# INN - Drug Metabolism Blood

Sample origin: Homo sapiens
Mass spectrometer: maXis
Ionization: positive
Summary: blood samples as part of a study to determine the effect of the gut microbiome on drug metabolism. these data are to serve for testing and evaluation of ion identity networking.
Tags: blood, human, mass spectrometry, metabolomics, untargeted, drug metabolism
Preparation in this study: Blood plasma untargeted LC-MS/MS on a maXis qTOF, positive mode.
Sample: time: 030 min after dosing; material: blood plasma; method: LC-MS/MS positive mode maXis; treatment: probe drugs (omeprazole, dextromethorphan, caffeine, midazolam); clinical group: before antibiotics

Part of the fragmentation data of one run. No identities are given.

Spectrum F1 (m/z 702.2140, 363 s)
**less abundant, 8–33 %** 224.0708 / 297.0819 / 360.0278 / 431.0892 / 446.1198 / 447.1275 / 663.4538
**abundant, > 33 %** 223.0678 / 355.0758 / 356.0747 / 371.1005 / 429.0935 / 430.0941 / 445.1259

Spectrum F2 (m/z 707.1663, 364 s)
**low abundance, ≤ 8 %** 223.0668 / 225.0615 / 226.0634 / 355.0726 / 356.0755 / 357.0751 / 371.1067 / 373.1050 / 375.0898 / 447.1285 / 607.4016 / 642.4807
**less abundant, 8–33 %** 663.4558
**abundant, > 33 %** 707.1697

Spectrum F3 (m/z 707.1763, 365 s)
**low abundance, ≤ 8 %** 181.1264 / 224.0656 / 285.0071 / 299.0767 / 301.0601 / 356.0670 / 375.1019 / 525.3871 / 704.4334 / 704.5256
**less abundant, 8–33 %** 355.0650 / 357.0744 / 447.1172
**abundant, > 33 %** 707.1683

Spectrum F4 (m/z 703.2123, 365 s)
**less abundant, 8–33 %** 207.0332 / 297.0866 / 315.1151 / 356.0698 / 357.0753 / 372.1005 / 373.0768 / 447.1096
**abundant, > 33 %** 299.0630 / 355.0714 / 359.0246 / 371.0996 / 445.1210 / 446.1221

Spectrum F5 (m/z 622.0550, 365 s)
**less abundant, 8–33 %** 339.2518 / 540.0048
**abundant, > 33 %** 619.4921 / 620.4944

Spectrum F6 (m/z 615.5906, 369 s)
**less abundant, 8–33 %** 149.1373 / 187.0091 / 193.9836 / 229.7641 / 246.1148 / 278.1438 / 290.0954 / 344.1548 / 573.3806 / 597.4374
**abundant, > 33 %** 162.9089 / 337.2332 / 339.2555 / 613.4612

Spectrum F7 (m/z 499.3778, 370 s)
**less abundant, 8–33 %** 85.0756 / 97.1007 / 203.0748 / 226.0798 / 226.9469 / 238.8339 / 269.1071 / 285.8199 / 322.8260 / 400.3604 / 465.1975 / 496.2963 / 497.2076
**abundant, > 33 %** 499.3731

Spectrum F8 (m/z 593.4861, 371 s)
**less abundant, 8–33 %** 81.0697 / 190.9145 / 255.1055 / 275.1152 / 279.2342 / 310.3148 / 319.2283 / 343.2291 / 511.3597 / 529.3358 / 531.3260 / 577.4900
**abundant, > 33 %** 590.4276 / 591.4595

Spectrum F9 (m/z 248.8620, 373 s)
**low abundance, ≤ 8 %** 189.8160
**less abundant, 8–33 %** 125.0884 / 206.1415 / 247.1664
**abundant, > 33 %** 124.0867 / 148.0869

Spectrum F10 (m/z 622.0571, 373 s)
**low abundance, ≤ 8 %** 274.9338 / 339.2186 / 341.1980 / 366.2044 / 395.9615 / 558.0265 / 618.4804 / 618.5309
**less abundant, 8–33 %** 339.2548 / 340.2544 / 476.0019 / 540.0063
**abundant, > 33 %** 619.4899 / 620.4915

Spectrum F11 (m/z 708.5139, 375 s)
**less abundant, 8–33 %** 229.2012 / 374.1801 / 413.1673 / 496.2643 / 534.5043 / 541.4250 / 552.3318 / 608.4109 / 665.4467
**abundant, > 33 %** 495.2642 / 551.3246 / 607.3891 / 663.4484 / 664.4537

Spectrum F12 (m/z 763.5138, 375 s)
**low abundance, ≤ 8 %** 185.0748
**less abundant, 8–33 %** 101.0712 / 760.5811 / 761.5974
**abundant, > 33 %** 184.0748

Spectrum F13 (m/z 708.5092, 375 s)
**low abundance, ≤ 8 %** 303.1234 / 439.2113 / 635.6000 / 669.4982
**less abundant, 8–33 %** 495.2619 / 496.2712 / 551.3262 / 552.3281 / 608.4057 / 665.4525
**abundant, > 33 %** 607.3862 / 663.4520 / 664.4631 / 708.5156

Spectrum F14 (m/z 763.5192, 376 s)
**less abundant, 8–33 %** 101.0721 / 760.5823 / 761.5844
**abundant, > 33 %** 184.0745

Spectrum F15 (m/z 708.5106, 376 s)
**low abundance, ≤ 8 %** 383.1429 / 552.3314 / 647.4639 / 665.4554
**less abundant, 8–33 %** 439.2013 / 495.2646 / 496.2712 / 551.3264 / 608.3972 / 609.4023 / 708.5104
**abundant, > 33 %** 607.3885 / 663.4545 / 664.4567

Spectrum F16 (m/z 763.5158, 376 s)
**low abundance, ≤ 8 %** 102.0750
**less abundant, 8–33 %** 185.0777 / 760.5828 / 761.5923
**abundant, > 33 %** 101.0711 / 184.0755

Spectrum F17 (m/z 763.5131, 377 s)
**low abundance, ≤ 8 %** 496.3416 / 601.4830 / 759.5793 / 759.6274 / 761.5340
**less abundant, 8–33 %** 185.0780 / 761.5989
**abundant, > 33 %** 101.0708 / 184.0759 / 760.5847

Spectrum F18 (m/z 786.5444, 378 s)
**low abundance, ≤ 8 %** 129.1080 / 176.9971 / 495.2643 / 600.4935 / 619.4888 / 619.5317 / 664.4507 / 723.4892 / 782.5546 / 783.5910 / 784.5581
**less abundant, 8–33 %** 124.0878 / 185.0758
**abundant, > 33 %** 184.0739

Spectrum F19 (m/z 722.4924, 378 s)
**low abundance, ≤ 8 %** 551.3376 / 607.3912 / 687.4365
**less abundant, 8–33 %** 663.4540 / 664.4606 / 686.4393
**abundant, > 33 %** 685.4340

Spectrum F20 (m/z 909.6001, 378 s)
**low abundance, ≤ 8 %** 107.9667 / 301.0452 / 744.4265
**less abundant, 8–33 %** 124.0879 / 243.0862 / 245.1110 / 248.1741 / 303.9847 / 318.0153 / 382.8069 / 651.5265 / 659.6385 / 659.8716
**abundant, > 33 %** 247.1695

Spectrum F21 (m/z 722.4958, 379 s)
**low abundance, ≤ 8 %** 551.3210 / 607.3904
**less abundant, 8–33 %** 663.4536
**abundant, > 33 %** 685.4382 / 686.4433

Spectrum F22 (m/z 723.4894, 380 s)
**low abundance, ≤ 8 %** 607.3892 / 687.4490
**less abundant, 8–33 %** 663.4510
**abundant, > 33 %** 685.4365 / 686.4372

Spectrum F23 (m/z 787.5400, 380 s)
**low abundance, ≤ 8 %** 185.0821 / 551.3425 / 785.1776
**less abundant, 8–33 %** 124.0877 / 663.4507
**abundant, > 33 %** 184.0747

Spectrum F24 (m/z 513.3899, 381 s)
**low abundance, ≤ 8 %** 184.8945 / 302.8100 / 310.8359 / 448.8012
**less abundant, 8–33 %** 80.9472 / 83.0853 / 97.1005 / 191.9055 / 235.0974 / 344.1051 / 345.2586 / 399.1747 / 488.1878
**abundant, > 33 %** 513.3939

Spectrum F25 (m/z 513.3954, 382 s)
**low abundance, ≤ 8 %** 159.0622 / 344.9893
**less abundant, 8–33 %** 140.9501 / 184.0391 / 193.0792 / 203.0589 / 216.9191 / 269.9723 / 312.0308 / 312.3015 / 420.9018 / 429.4217 / 510.2871
**abundant, > 33 %** 513.3886

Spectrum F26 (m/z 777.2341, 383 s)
**less abundant, 8–33 %** 113.1099 / 223.0631 / 281.0572 / 299.0627 / 357.0714 / 373.0948 / 416.0360 / 429.0932 / 445.1262 / 521.1383 / 775.6149
**abundant, > 33 %** 184.0755 / 355.0742 / 371.1052

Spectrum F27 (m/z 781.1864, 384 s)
**low abundance, ≤ 8 %** 223.0745 / 300.0603 / 341.0195 / 359.0361 / 361.0334 / 372.1100 / 430.0905 / 504.1211
**less abundant, 8–33 %** 184.0775 / 299.0659 / 356.0710 / 371.1045 / 373.0956
**abundant, > 33 %** 781.1900

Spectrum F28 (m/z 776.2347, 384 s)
**less abundant, 8–33 %** 267.0002 / 281.0516 / 301.0577 / 356.0804 / 430.0959 / 503.1045
**abundant, > 33 %** 223.0647 / 297.0897 / 299.0640 / 355.0725 / 371.1051 / 372.1080 / 429.0930 / 445.1230

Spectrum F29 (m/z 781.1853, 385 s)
**low abundance, ≤ 8 %** 116.0864 / 124.0924 / 356.0768 / 357.0702 / 359.0359 / 372.1057 / 429.0909 / 430.0880 / 723.4900
**less abundant, 8–33 %** 184.0771 / 355.0695 / 371.1084 / 373.1062
**abundant, > 33 %** 781.1851

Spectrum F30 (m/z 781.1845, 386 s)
**low abundance, ≤ 8 %** 116.1060 / 224.0416 / 226.0429 / 373.0989 / 433.0825 / 503.0994 / 506.1153 / 577.5255 / 663.4943
**less abundant, 8–33 %** 355.0743 / 372.1036 / 429.0889
**abundant, > 33 %** 184.0755 / 781.1905

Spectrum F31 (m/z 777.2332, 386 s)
**less abundant, 8–33 %** 285.0091 / 358.0676 / 430.0944 / 445.1149 / 447.1166
**abundant, > 33 %** 184.0726 / 223.0637 / 281.0538 / 341.0186 / 355.0715 / 359.0305 / 371.1034 / 372.1026 / 429.0936

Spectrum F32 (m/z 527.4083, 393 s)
**less abundant, 8–33 %** 80.9476 / 286.0797 / 292.8355 / 293.0452 / 313.9406 / 328.8803 / 484.3751 / 488.9717 / 491.3937 / 501.1423 / 524.5984
**abundant, > 33 %** 190.9061 / 467.3651 / 525.4275

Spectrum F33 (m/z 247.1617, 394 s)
**low abundance, ≤ 8 %** 165.1113 / 195.8643
**less abundant, 8–33 %** 80.9472 / 125.0915 / 149.0878
**abundant, > 33 %** 124.0871

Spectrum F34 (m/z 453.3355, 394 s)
**low abundance, ≤ 8 %** 80.9486 / 124.0167 / 125.0118 / 158.9639 / 184.1387 / 186.1698 / 205.0466 / 243.1472 / 315.0607 / 346.7932
**less abundant, 8–33 %** 188.0419 / 436.4210
**abundant, > 33 %** 187.0398 / 453.3356

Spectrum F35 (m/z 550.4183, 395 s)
**abundant, > 33 %** 121.1038 / 134.1057 / 137.1343 / 159.1162 / 185.1360 / 193.9108 / 210.1437 / 244.2186 / 254.1992 / 298.3529 / 356.8629 / 547.4609 / 548.3558 / 548.5356

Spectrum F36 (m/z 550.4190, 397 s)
**less abundant, 8–33 %** 157.1025 / 159.1381 / 163.1146 / 173.1339 / 174.1366 / 205.0891 / 247.1466 / 265.1993 / 336.2636 / 459.3663 / 460.3567
**abundant, > 33 %** 211.1530 / 458.3635 / 550.4176

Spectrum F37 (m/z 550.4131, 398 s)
**less abundant, 8–33 %** 105.0679 / 157.1009 / 188.1494 / 223.1470 / 239.1803 / 247.1384 / 249.1647 / 547.4300 / 547.4707
**abundant, > 33 %** 119.0863 / 259.2036 / 280.2255 / 458.3524 / 550.4164

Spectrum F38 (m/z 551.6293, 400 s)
**less abundant, 8–33 %** 145.1015 / 188.1571 / 208.1239 / 210.1442 / 235.1423 / 281.2956 / 298.3503 / 307.1138 / 309.1753 / 319.1165 / 339.3121 / 460.3492 / 512.7490
**abundant, > 33 %** 551.6309

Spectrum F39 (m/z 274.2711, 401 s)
**abundant, > 33 %** 194.0822 / 211.1562

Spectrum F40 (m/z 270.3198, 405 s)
**low abundance, ≤ 8 %** 155.1444 / 189.1152 / 190.1044 / 242.2494 / 246.9396 / 254.2408 / 254.2825
**less abundant, 8–33 %** 85.0332 / 108.0453 / 158.9842 / 186.2265
**abundant, > 33 %** 270.3197

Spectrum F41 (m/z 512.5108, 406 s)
**less abundant, 8–33 %** 193.9084 / 197.1227 / 221.1993 / 236.2383 / 256.2622 / 283.2543 / 345.1107 / 353.2680 / 369.9187 / 387.3349 / 388.8594 / 424.3603 / 469.8736
**abundant, > 33 %** 512.5038

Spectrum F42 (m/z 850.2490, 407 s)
**less abundant, 8–33 %** 165.1165 / 223.0643 / 297.0919 / 341.0208 / 357.0832 / 359.0198 / 372.1012 / 373.0989 / 446.1232 / 447.1126
**abundant, > 33 %** 355.0699 / 356.0732 / 371.1024 / 445.1188

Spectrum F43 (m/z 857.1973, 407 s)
**low abundance, ≤ 8 %** 239.0951 / 349.7839 / 375.0769 / 376.0835 / 376.8329 / 855.0975
**less abundant, 8–33 %** 242.8470 / 361.0297 / 434.0829 / 710.2372 / 757.6639 / 813.1306
**abundant, > 33 %** 855.2056 / 857.2001

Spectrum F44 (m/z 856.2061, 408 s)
**less abundant, 8–33 %** 279.9918 / 283.0517 / 300.0591 / 355.0740 / 356.0746 / 357.0728 / 371.0995 / 372.1005 / 373.1051 / 431.0831 / 446.1299 / 470.7196 / 505.1143
**abundant, > 33 %** 856.2054

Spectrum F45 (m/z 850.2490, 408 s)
**less abundant, 8–33 %** 223.0716 / 266.9989 / 297.0855 / 299.0649 / 341.0162 / 359.0328 / 373.1020 / 429.0872 / 446.1211
**abundant, > 33 %** 355.0711 / 356.0731 / 371.1058 / 372.1039 / 445.1220

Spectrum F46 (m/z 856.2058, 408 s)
**low abundance, ≤ 8 %** 247.9452 / 268.9915 / 285.0096 / 342.0210 / 356.0645 / 431.0872 / 854.2598
**less abundant, 8–33 %** 355.0741 / 357.0648 / 371.0995 / 373.1037 / 429.0847 / 447.1121
**abundant, > 33 %** 856.2054

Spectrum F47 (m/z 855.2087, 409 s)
**low abundance, ≤ 8 %** 281.0512 / 287.0106 / 445.1100 / 447.1314 / 504.1185 / 851.2558
**less abundant, 8–33 %** 216.9220 / 300.0649 / 356.0705 / 357.0778 / 373.1021 / 430.0905 / 431.0922
**abundant, > 33 %** 855.2130

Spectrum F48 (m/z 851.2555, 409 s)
**less abundant, 8–33 %** 223.0672 / 224.0619 / 266.9994 / 341.0240 / 356.0634 / 359.0269 / 361.0236 / 372.1061 / 429.0880 / 430.0925 / 446.1195
**abundant, > 33 %** 355.0763 / 371.1014 / 445.1228

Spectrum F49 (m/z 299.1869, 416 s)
**low abundance, ≤ 8 %** 162.8938 / 184.8887
**less abundant, 8–33 %** 109.1028 / 181.1641 / 257.1218
**abundant, > 33 %** 299.1842

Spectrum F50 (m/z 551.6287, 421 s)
**low abundance, ≤ 8 %** 148.9803 / 161.1331 / 239.1286 / 244.0821
**less abundant, 8–33 %** 119.0902 / 147.1205 / 158.9641 / 208.8806 / 216.9228 / 298.3485 / 460.3781 / 463.4587 / 502.7254
**abundant, > 33 %** 551.6335

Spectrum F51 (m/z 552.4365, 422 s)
**low abundance, ≤ 8 %** 158.9654 / 200.9469 / 298.3504 / 550.5020
**less abundant, 8–33 %** 460.3783 / 552.4378
**abundant, > 33 %** 550.6310

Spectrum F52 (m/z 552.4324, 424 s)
**low abundance, ≤ 8 %** 80.9472 / 179.0880 / 284.2075 / 349.2609 / 461.3709 / 549.3983
**less abundant, 8–33 %** 460.3684
**abundant, > 33 %** 550.6263

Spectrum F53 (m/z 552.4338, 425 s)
**low abundance, ≤ 8 %** 107.0749 / 172.1220 / 175.1491 / 216.9244 / 273.1628 / 298.3426 / 461.3763
**less abundant, 8–33 %** 460.3668 / 552.4380
**abundant, > 33 %** 550.6307

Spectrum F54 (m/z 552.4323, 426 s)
**low abundance, ≤ 8 %** 147.1223 / 148.1314 / 201.1676 / 461.3753 / 550.5559
**less abundant, 8–33 %** 197.1335 / 460.3693 / 552.4341
**abundant, > 33 %** 550.6263

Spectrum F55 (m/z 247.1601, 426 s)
**low abundance, ≤ 8 %** 80.9475 / 124.0634 / 165.1200 / 218.1122
**less abundant, 8–33 %** 125.0915 / 206.1424
**abundant, > 33 %** 124.0884

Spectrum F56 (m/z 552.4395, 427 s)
**low abundance, ≤ 8 %** 171.1195 / 177.1664 / 298.3435 / 460.3730
**less abundant, 8–33 %** 552.4321
**abundant, > 33 %** 550.6277

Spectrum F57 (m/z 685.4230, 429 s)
**abundant, > 33 %** 136.0522 / 185.1199 / 207.8773 / 231.9286 / 278.0218 / 284.9222 / 315.1893 / 317.1982 / 424.8087 / 458.9182 / 496.2609 / 621.9914 / 665.4506 / 683.5669

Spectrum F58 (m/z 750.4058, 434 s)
**less abundant, 8–33 %** 216.9241 / 226.9522 / 272.0790 / 283.9458 / 286.9548 / 410.8591 / 494.8167 / 559.5029 / 693.3527 / 710.3727 / 711.9431 / 712.3857
**abundant, > 33 %** 709.3772 / 711.3792

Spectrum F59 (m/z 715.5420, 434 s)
**low abundance, ≤ 8 %** 311.1889 / 323.1345 / 442.3087 / 650.4325 / 669.5185
**less abundant, 8–33 %** 206.8912 / 319.2427 / 339.0555 / 476.9690 / 647.4980 / 648.5558 / 713.4592 / 713.5834
**abundant, > 33 %** 647.5574

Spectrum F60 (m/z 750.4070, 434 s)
**low abundance, ≤ 8 %** 363.2945
**less abundant, 8–33 %** 189.0466 / 216.9229 / 226.9531 / 234.9608 / 279.1689 / 362.9959 / 615.4337 / 694.3470 / 711.3901 / 712.3755 / 747.4825
**abundant, > 33 %** 709.3787 / 710.3751

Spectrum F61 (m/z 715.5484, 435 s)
**low abundance, ≤ 8 %** 249.1358 / 283.1501 / 292.0007 / 321.9305 / 364.1940 / 466.1947 / 647.5106 / 652.2411 / 681.3893 / 712.4927
**less abundant, 8–33 %** 649.5588 / 715.5424
**abundant, > 33 %** 647.5608 / 648.5554

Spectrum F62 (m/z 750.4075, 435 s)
**low abundance, ≤ 8 %** 158.9686 / 337.1221 / 342.8648 / 351.2528 / 404.8064 / 640.2954 / 693.3442 / 693.8112 / 697.3817 / 730.1503
**less abundant, 8–33 %** 711.3853 / 712.3856
**abundant, > 33 %** 709.3773 / 710.3829

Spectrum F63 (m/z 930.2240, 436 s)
**less abundant, 8–33 %** 223.0644 / 224.0703 / 281.0493 / 371.1058 / 373.1059 / 431.0879 / 446.1160 / 527.2571 / 647.5558
**abundant, > 33 %** 355.0723 / 357.0609 / 375.0817 / 447.1153 / 930.2253

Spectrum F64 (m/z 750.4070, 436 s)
**low abundance, ≤ 8 %** 148.9323 / 185.0740 / 270.8618 / 279.1154 / 344.0934 / 380.7749 / 380.9298 / 416.9678 / 674.1169 / 713.3811
**less abundant, 8–33 %** 712.3814
**abundant, > 33 %** 709.3763 / 710.3864 / 711.3788

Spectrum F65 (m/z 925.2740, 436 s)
**less abundant, 8–33 %** 223.0658 / 267.0023 / 268.0041 / 357.0646 / 372.1038 / 373.0793 / 373.1105 / 430.0869 / 433.0815 / 446.1265
**abundant, > 33 %** 355.0680 / 371.1060 / 429.0923 / 445.1114

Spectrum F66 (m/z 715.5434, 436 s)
**low abundance, ≤ 8 %** 82.9456 / 224.0378 / 338.1741 / 355.0677 / 713.5803
**less abundant, 8–33 %** 231.0672 / 254.8280 / 370.3794 / 630.0014 / 647.4911 / 649.5624 / 712.5653
**abundant, > 33 %** 647.5605 / 648.5670

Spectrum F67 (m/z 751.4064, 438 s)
**low abundance, ≤ 8 %** 713.3932
**less abundant, 8–33 %** 712.3799
**abundant, > 33 %** 709.3821 / 710.3740 / 711.3801

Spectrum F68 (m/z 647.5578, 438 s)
**less abundant, 8–33 %** 187.9889 / 248.8665 / 252.9951 / 255.9591 / 283.1725 / 284.9170 / 308.8187 / 347.1858 / 350.2195 / 352.9075 / 389.1963 / 644.3314 / 644.5280
**abundant, > 33 %** 647.5618

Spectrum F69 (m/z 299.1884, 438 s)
**low abundance, ≤ 8 %** 125.0228 / 184.8821 / 215.1429 / 254.8734
**abundant, > 33 %** 299.1869

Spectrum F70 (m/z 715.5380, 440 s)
**low abundance, ≤ 8 %** 338.9678 / 410.8535
**less abundant, 8–33 %** 90.9799 / 107.9666 / 154.9928 / 268.8534 / 429.0925 / 584.9833 / 647.4391 / 647.7979 / 649.5565 / 652.2542
**abundant, > 33 %** 647.5590 / 648.5668

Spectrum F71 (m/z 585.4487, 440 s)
**low abundance, ≤ 8 %** 291.2057 / 310.9565 / 348.9142 / 365.7841 / 421.3333 / 529.3717
**less abundant, 8–33 %** 82.9429 / 267.0951 / 357.1794 / 413.1654 / 518.9774 / 567.4073 / 582.5245
**abundant, > 33 %** 585.4462

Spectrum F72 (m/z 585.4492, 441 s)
**low abundance, ≤ 8 %** 82.9455 / 139.0783 / 148.9825 / 185.8922 / 191.0693 / 216.9371 / 227.9591 / 299.1371 / 305.1385 / 334.2086 / 481.2513
**less abundant, 8–33 %** 80.9478 / 226.9591
**abundant, > 33 %** 585.4493

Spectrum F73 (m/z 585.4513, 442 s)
**low abundance, ≤ 8 %** 222.0361 / 282.1669 / 286.1351 / 299.1475 / 299.3085 / 410.7582 / 443.0756 / 583.4611
**less abundant, 8–33 %** 127.9956 / 251.8616 / 275.2922 / 283.2911 / 537.5416
**abundant, > 33 %** 585.4513

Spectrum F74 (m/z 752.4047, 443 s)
**low abundance, ≤ 8 %** 173.1361 / 200.9562 / 237.1007 / 409.2241 / 653.3247
**less abundant, 8–33 %** 693.3554 / 694.3555 / 695.3460 / 710.3844 / 712.3851
**abundant, > 33 %** 709.3793 / 711.3782

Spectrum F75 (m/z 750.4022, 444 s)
**low abundance, ≤ 8 %** 176.0410 / 317.0532 / 695.3463 / 708.9904 / 713.3943
**less abundant, 8–33 %** 489.1858 / 693.3383 / 712.3867
**abundant, > 33 %** 709.3831 / 710.3832 / 711.3813

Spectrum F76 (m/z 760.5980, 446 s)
**less abundant, 8–33 %** 90.9790 / 159.0777 / 184.0419 / 184.1051 / 185.0769 / 200.9530 / 200.9948 / 226.9512 / 356.9536 / 393.2839 / 623.7406 / 624.6960 / 647.5376
**abundant, > 33 %** 184.0730

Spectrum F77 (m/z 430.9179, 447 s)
**low abundance, ≤ 8 %** 80.9509 / 161.0213 / 185.0605 / 190.9003 / 270.1204 / 298.9891
**less abundant, 8–33 %** 90.9765 / 140.0717 / 349.1887 / 364.1891 / 428.2067 / 429.3907
**abundant, > 33 %** 158.9673 / 226.9529
